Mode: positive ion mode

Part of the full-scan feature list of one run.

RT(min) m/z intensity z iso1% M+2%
14.54 239.242 1.2e1 - - -
14.54 143.001 1.9e1 - - -
14.54 987.537 1.2e1 - - -
14.54 269.107 9.1e0 - - -
14.55 144.984 1.4e1 - - -
14.55 502.237 1.1e1 - - -
14.56 1023.480 2.5e1 - - -
14.56 284.925 1.8e1 - - -
14.57 184.990 5.9e1 - - -
14.57 239.234 1.1e1 - - -
14.58 302.984 5.1e1 - - -
14.58 143.967 4.6e1 - - -
14.58 304.981 2.6e1 - - -
14.58 102.132 9.1e0 - - -
14.58 585.496 8.6e0 - - -
14.59 449.265 5.7e1 - - -
14.59 271.101 4.0e1 - - -
14.59 511.243 1.4e1 2 93 -
14.60 243.892 5.0e1 - - -
14.60 417.250 1.7e1 - - -
14.60 223.997 3.8e1 - - -
14.60 117.965 9.1e0 - - -
14.60 1025.521 9.1e0 - - -
14.61 143.963 4.4e1 - - -
14.61 483.276 4.1e1 - - -
14.61 542.196 2.8e1 - - -
14.61 101.510 8.1e0 - - -
14.62 312.265 2.9e1 - - -
14.62 115.972 1.9e1 - - -
14.62 508.293 1.7e1 - - -
14.62 562.331 7.6e0 - - -
14.63 512.234 1.6e1 - - -
14.63 589.254 1.5e1 - - -
14.63 511.227 1.3e1 - - -
14.64 543.199 3.1e1 - - -
14.64 115.967 1.8e1 - - -
14.64 638.634 1.5e1 - - -
14.64 550.532 1.2e1 - - -
14.64 101.014 9.1e0 - - -
14.64 484.505 9.1e0 - - -
14.64 987.545 9.1e0 - - -
14.65 966.566 1.5e1 - - -
14.65 640.120 1.5e1 - - -
14.65 580.594 1.4e1 - - -
14.65 102.126 1.1e1 - - -
14.65 1122.590 9.1e0 - - -
14.65 368.629 2.3e1 - - -
14.65 724.389 2.2e1 - - -
14.65 584.505 1.2e1 - - -
14.65 291.122 9.1e0 - - -
14.65 880.173 9.1e0 - - -
14.66 449.270 4.8e1 - - -
14.66 966.547 2.3e1 - - -
14.66 588.243 1.8e1 - - -
14.66 389.143 1.3e1 - - -
14.67 683.373 4.2e1 - - -
14.67 101.074 3.8e1 - - -
14.68 482.467 1.9e1 - - -
14.68 578.202 1.8e1 - - -
14.68 1101.558 1.4e1 - - -
14.68 536.519 1.3e1 - - -
14.68 624.648 1.2e1 - - -
14.68 715.206 1.0e1 - - -
14.68 949.549 1.0e1 - - -
14.69 337.281 2.2e1 - - -
14.69 638.645 1.3e1 - - -
14.69 604.582 1.3e1 - - -
14.69 686.130 1.2e1 - - -
14.69 541.462 1.1e1 - - -
14.70 291.619 2.3e1 - - -
14.70 548.514 1.7e1 - - -
14.70 269.978 8.1e0 - - -
14.71 314.282 5.4e1 - - -
14.71 594.619 1.4e1 - - -
14.71 239.239 1.2e1 - - -
14.71 542.207 3.3e1 - - -
14.71 506.252 2.5e1 - - -
14.71 484.499 1.2e1 - - -
14.71 272.100 9.3e0 - - -
14.72 112.520 3.4e1 - - -
14.72 520.492 1.9e1 - - -
14.72 102.130 1.4e1 - - -
14.72 537.198 1.4e1 - - -
14.72 632.616 1.2e1 - - -
14.73 648.652 1.5e1 - - -
14.73 484.291 1.2e1 - - -
14.73 509.484 8.1e0 - - -
14.74 142.995 2.0e1 - - -
14.74 540.427 1.2e1 - - -
14.74 545.399 1.0e1 - - -
14.74 554.469 9.1e0 - - -
14.76 354.336 2.7e1 - - -
14.76 355.335 1.2e1 - - -
14.76 518.479 1.5e1 - - -
14.77 506.470 1.9e1 - - -
14.77 546.515 1.0e1 - - -
14.78 687.136 2.2e1 - - -
14.78 538.533 1.9e1 - - -
14.78 524.532 1.3e1 - - -
14.79 449.267 4.3e1 - - -
14.79 540.197 2.8e1 - - -
14.79 622.630 1.8e1 - - -
14.79 433.243 1.3e1 - - -
14.79 635.631 9.1e0 - - -
14.80 594.585 1.4e1 - - -
14.80 596.630 1.1e1 - - -
14.81 580.589 2.0e1 - - -
14.81 661.650 1.3e1 - - -
14.81 634.628 1.8e1 - - -
14.81 650.637 8.1e0 - - -
14.82 311.263 4.6e1 - - -
14.82 284.298 2.0e1 - - -
14.82 516.459 1.5e1 - - -
14.82 606.610 1.4e1 - - -
14.83 265.256 3.2e1 - - -
14.83 186.987 3.2e1 - - -
14.83 101.073 3.1e1 - - -
14.83 567.589 1.4e1 - - -
14.84 111.522 5.3e1 - - -
14.84 580.216 1.9e1 - - -
14.84 484.506 1.5e1 - - -
14.84 266.264 1.2e1 - - -
14.85 284.289 2.8e1 - - -
14.85 143.000 2.0e1 - - -
14.85 165.997 1.7e1 - - -
14.85 101.509 1.6e1 - - -
14.85 576.554 1.2e1 - - -
14.85 417.256 1.1e1 - - -
14.85 632.598 1.1e1 - - -
14.85 969.586 8.1e0 - - -
14.86 337.284 2.1e1 - - -
14.86 512.521 1.8e1 - - -
14.86 593.589 1.1e1 - - -
14.86 509.270 9.1e0 - - -
14.87 467.283 4.6e1 - - -
14.87 566.556 1.6e1 - - -
14.87 102.128 1.1e1 - - -
14.87 494.476 2.2e1 - - -
14.87 608.607 1.9e1 - - -
14.88 518.471 1.3e1 - - -
14.88 560.526 1.2e1 - - -
14.89 186.989 3.9e1 - - -
14.89 145.961 2.5e1 - - -
14.89 624.664 1.8e1 - - -
14.90 538.531 2.6e1 - - -
14.90 144.987 2.1e1 - - -
14.91 604.592 2.4e1 1 42 -
14.91 137.968 1.0e1 - - -
14.92 449.278 3.3e1 - - -
14.92 520.500 1.7e1 - - -
14.92 523.503 1.2e1 - - -
14.92 183.965 1.2e1 - - -
14.92 551.536 1.0e1 - - -
14.92 543.207 2.9e1 - - -
14.92 138.982 2.0e1 - - -
14.92 578.569 1.9e1 - - -
14.92 508.285 1.5e1 - - -
14.92 652.675 1.2e1 - - -
14.93 524.525 2.0e1 - - -
14.93 117.964 1.4e1 - - -
14.93 100.962 1.1e1 - - -
14.94 534.501 2.5e1 - - -
14.95 532.491 2.0e1 - - -
14.95 622.641 1.6e1 - - -
14.95 565.545 1.5e1 - - -
14.95 588.548 1.5e1 - - -
14.96 564.559 2.3e1 - - -
14.96 648.643 1.5e1 - - -
14.96 286.908 1.3e1 - - -
14.96 688.683 1.1e1 - - -
14.96 579.594 9.7e0 - - -
14.96 103.960 8.1e0 - - -
14.96 561.543 8.1e0 - - -
14.97 566.566 2.4e1 - - -
14.97 636.638 1.8e1 - - -
14.97 263.242 1.7e1 - - -
14.97 558.505 1.4e1 - - -
14.98 508.497 2.7e1 - - -
14.98 399.404 1.5e1 - - -
14.98 335.184 1.5e1 - - -
14.98 581.590 1.3e1 - - -
14.98 339.172 4.3e1 - - -
14.98 449.268 2.9e1 - - -
14.98 510.512 2.7e1 - - -
14.98 338.182 2.3e1 - - -
14.98 521.485 1.6e1 - - -
14.98 498.521 1.4e1 - - -
14.98 457.350 1.2e1 - - -
14.99 606.603 2.2e1 - - -
14.99 568.572 1.9e1 - - -
14.99 537.538 1.7e1 - - -
14.99 549.529 1.2e1 - - -
15.00 520.495 1.8e1 - - -
15.00 567.548 1.5e1 - - -
15.00 638.664 1.4e1 - - -
15.00 304.982 1.3e1 - - -
15.01 518.472 1.6e1 - - -
15.01 468.465 1.6e1 - - -
15.01 102.130 1.3e1 - - -
15.02 142.994 3.0e1 - - -
15.02 646.600 2.2e1 - - -
15.02 506.477 1.6e1 - - -
15.02 533.500 1.1e1 - - -
15.02 577.540 1.1e1 - - -
15.03 595.606 1.5e1 - - -
15.03 570.480 1.3e1 - - -
15.03 504.463 1.1e1 - - -
15.03 165.994 3.1e1 - - -
15.03 302.980 3.0e1 - - -
15.03 110.021 2.2e1 - - -
15.03 560.523 2.0e1 - - -
15.03 283.285 1.8e1 - - -
15.04 223.995 5.3e1 - - -
15.04 480.456 2.1e1 - - -
15.04 624.637 1.8e1 - - -
15.04 687.154 1.7e1 - - -
15.04 103.959 1.6e1 - - -
15.05 141.961 2.5e1 - - -
15.05 117.961 1.8e1 - - -
15.05 676.665 1.6e1 - - -
15.05 103.964 1.4e1 - - -
15.05 569.589 1.1e1 - - -
15.05 519.491 8.1e0 - - -
15.06 113.521 1.6e1 - - -
15.07 314.280 3.5e1 - - -
15.07 592.590 2.4e1 - - -
15.07 546.499 2.1e1 - - -
15.07 662.660 1.9e1 - - -
15.08 291.273 3.1e1 - - -
15.08 538.531 2.8e1 - - -
15.08 551.544 1.8e1 - - -
15.08 692.709 1.0e1 - - -
15.08 507.473 8.4e0 - - -
15.09 100.963 1.6e1 - - -
15.09 113.971 1.4e1 - - -
15.09 101.969 1.0e1 - - -
15.09 102.509 9.1e0 - - -
15.09 677.667 8.4e0 - - -
15.09 467.279 3.3e1 - - -
15.09 449.276 3.2e1 - - -
15.09 494.809 1.3e1 - - -
15.10 245.887 4.3e1 - - -
15.10 101.510 4.0e1 - - -
15.10 574.538 2.1e1 - - -
15.10 188.975 9.0e0 - - -
15.10 111.689 8.3e0 - - -
15.11 541.206 5.1e1 - - -
15.11 580.580 3.3e1 - - -
15.11 526.530 2.3e1 - - -
15.11 285.929 1.1e1 - - -
15.11 185.995 1.1e1 - - -
15.12 145.961 4.1e1 - - -
15.12 508.486 2.6e1 - - -
15.12 117.965 2.5e1 - - -
15.12 602.566 1.9e1 - - -
15.12 102.093 1.2e1 - - -
15.13 115.967 4.1e1 - - -
15.13 562.536 2.4e1 - - -
15.13 110.022 2.3e1 - - -
15.13 337.282 2.3e1 - - -
15.13 466.447 1.5e1 - - -
15.13 304.980 1.2e1 - - -
15.14 589.555 1.9e1 - - -
15.14 115.969 4.9e1 - - -
15.14 522.499 3.2e1 - - -
15.14 618.590 1.9e1 - - -
15.14 652.674 1.2e1 - - -
15.15 620.613 2.3e1 - - -
15.15 244.888 1.4e1 - - -
15.16 534.508 3.1e1 - - -
15.16 156.998 2.1e1 - - -
15.16 381.221 1.8e1 - - -
15.16 535.523 1.6e1 - - -
15.16 587.537 1.3e1 - - -
15.16 497.501 1.1e1 - - -
15.16 136.024 8.1e0 - - -
15.17 100.015 5.3e1 - - -
15.17 138.987 2.9e1 - - -
15.17 101.012 2.8e1 - - -
15.17 543.218 2.4e1 - - -
15.17 137.972 1.9e1 - - -
15.17 498.507 1.7e1 - - -
15.17 647.647 1.5e1 - - -
15.17 113.968 1.4e1 - - -
15.17 497.487 1.0e1 - - -
15.18 508.280 2.6e1 - - -
15.18 449.285 2.2e1 - - -
15.18 100.961 1.9e1 - - -
15.20 186.987 4.7e1 - - -
15.20 553.558 1.8e1 - - -
15.20 644.610 1.7e1 - - -
15.20 145.961 4.6e1 - - -
15.20 103.962 1.6e1 - - -
15.20 558.505 1.5e1 - - -
15.20 241.887 1.5e1 - - -
15.20 521.487 1.1e1 - - -
15.21 550.534 3.1e1 - - -
15.21 620.606 2.5e1 - - -
15.21 634.626 2.4e1 - - -
15.22 648.635 2.8e1 - - -
15.22 580.212 1.5e1 - - -
15.22 714.697 1.1e1 - - -
15.22 456.468 1.0e1 - - -
15.22 450.423 8.2e0 - - -
15.23 166.001 3.4e1 - - -
15.23 622.629 2.8e1 - - -
15.23 566.582 2.5e1 - - -
15.23 453.789 2.5e1 - - -
15.23 518.471 1.5e1 - - -
15.23 542.569 1.4e1 - - -
15.23 928.269 1.3e1 - - -
15.24 591.267 3.5e1 - - -
15.24 534.503 3.2e1 - - -
15.24 578.568 2.8e1 - - -
15.24 496.499 2.8e1 - - -
15.24 593.584 2.1e1 - - -
15.24 183.966 1.8e1 - - -
15.25 223.997 4.9e1 - - -
15.25 606.606 3.2e1 - - -
15.25 560.531 3.0e1 - - -
15.25 114.019 2.3e1 - - -
15.25 666.689 1.9e1 - - -
15.25 528.563 1.3e1 - - -
15.25 494.461 2.4e1 - - -
15.25 647.630 2.0e1 - - -
15.25 662.636 1.9e1 - - -
15.25 530.470 1.1e1 - - -
15.25 513.519 8.1e0 - - -
15.26 284.919 4.6e1 - - -
15.26 576.562 3.2e1 - - -
15.26 498.509 2.2e1 - - -
15.26 617.589 1.4e1 - - -
15.27 590.574 3.1e1 - - -
15.27 715.194 2.1e1 - - -
15.27 308.306 1.8e1 - - -
15.27 686.668 1.5e1 - - -
15.28 592.585 3.6e1 - - -
15.28 512.528 2.5e1 - - -
15.28 650.643 2.2e1 - - -
15.28 485.303 2.2e1 - - -
15.28 596.616 2.2e1 - - -
15.28 674.673 1.4e1 - - -
15.29 608.615 2.6e1 - - -
15.29 146.987 2.6e1 - - -
15.29 678.698 2.1e1 - - -
15.29 313.917 2.0e1 - - -
15.29 101.967 1.4e1 - - -
15.30 338.345 2.9e1 - - -
15.30 241.890 1.3e1 - - -
15.31 186.983 5.2e1 - - -
15.31 622.631 3.3e1 - - -
15.31 579.567 2.1e1 - - -
15.31 525.523 1.9e1 - - -
15.31 244.895 1.5e1 - - -
15.31 224.994 1.2e1 - - -
15.31 540.560 3.2e1 - - -
15.31 142.995 3.2e1 - - -
15.31 582.594 2.7e1 - - -
15.31 270.288 2.4e1 - - -
15.31 658.635 2.0e1 - - -
15.31 600.570 1.3e1 - - -
15.31 514.538 1.1e1 - - -
15.32 538.538 4.5e1 - - -
15.32 650.661 2.7e1 - - -
15.32 602.577 2.7e1 - - -
15.32 595.640 1.7e1 - - -
15.32 511.504 1.7e1 - - -
15.32 470.476 1.4e1 - - -
15.32 137.969 1.4e1 - - -
15.34 520.491 2.5e1 - - -
15.34 286.916 1.8e1 - - -
15.34 113.969 1.3e1 - - -
15.35 606.609 3.1e1 - - -
15.35 138.985 2.9e1 - - -
15.35 656.609 1.7e1 - - -
15.35 587.526 1.4e1 - - -
15.35 509.494 1.3e1 - - -
15.36 550.533 4.8e1 - - -
15.36 576.555 3.9e1 - - -
15.36 101.511 3.1e1 - - -
15.36 512.529 2.9e1 - - -
15.36 103.961 1.9e1 - - -
15.36 603.561 1.4e1 - - -
15.36 223.994 5.2e1 - - -
15.36 145.961 3.9e1 - - -
15.36 572.525 1.7e1 - - -
15.36 314.286 1.5e1 - - -
15.36 156.991 1.4e1 - - -
15.36 509.272 1.1e1 - - -
15.36 629.571 9.6e0 - - -
15.37 562.544 4.1e1 - - -
15.37 617.596 1.7e1 - - -
15.37 117.965 1.6e1 - - -
15.37 302.905 1.5e1 - - -
15.37 706.721 1.3e1 - - -
15.37 679.691 1.2e1 - - -
15.37 158.984 9.2e0 - - -
15.38 646.641 2.9e1 - - -
15.38 447.254 1.4e1 - - -
15.38 186.001 1.3e1 - - -
